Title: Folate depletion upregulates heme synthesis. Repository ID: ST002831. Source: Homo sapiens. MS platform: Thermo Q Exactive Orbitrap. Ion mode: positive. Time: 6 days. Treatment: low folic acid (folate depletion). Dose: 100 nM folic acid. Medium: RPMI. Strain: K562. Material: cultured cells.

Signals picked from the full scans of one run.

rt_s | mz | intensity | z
304 | 187.024 | 1.4e5 | -
304 | 300.119 | 1.4e5 | -
304 | 266.064 | 1.1e5 | -
306 | 282.118 | 6.6e5 | -
306 | 203.091 | 3.0e5 | -
306 | 213.124 | 1.5e5 | -
306 | 408.133 | 1.3e5 | -
306 | 304.066 | 1.1e5 | -
306 | 85.029 | 1.1e5 | -
306 | 76.039 | 1.1e5 | -
308 | 147.077 | 8.5e5 | -
308 | 379.099 | 7.2e5 | -
308 | 384.054 | 5.1e5 | -
308 | 344.061 | 4.0e5 | -
308 | 201.078 | 2.8e5 | -
308 | 116.034 | 2.5e5 | -
308 | 284.124 | 2.4e5 | -
308 | 139.062 | 2.4e5 | -
308 | 224.067 | 2.0e5 | -
308 | 328.066 | 1.8e5 | -
308 | 509.061 | 1.5e5 | -
308 | 329.115 | 1.4e5 | -
310 | 374.072 | 1.2e6 | -
310 | 261.108 | 1.1e6 | -
310 | 142.063 | 1.0e6 | -
310 | 402.103 | 9.9e5 | 1
310 | 357.045 | 8.3e5 | -
310 | 407.130 | 5.9e5 | -
310 | 309.072 | 5.6e5 | -
310 | 362.072 | 5.0e5 | -
310 | 379.028 | 4.1e5 | -
310 | 160.061 | 3.3e5 | -
310 | 434.093 | 3.2e5 | -
310 | 103.039 | 2.8e5 | -
310 | 201.098 | 2.5e5 | -
310 | 206.066 | 1.9e5 | -
310 | 377.119 | 1.9e5 | -
310 | 332.098 | 1.7e5 | -
310 | 283.045 | 1.7e5 | -
310 | 288.083 | 1.6e5 | -
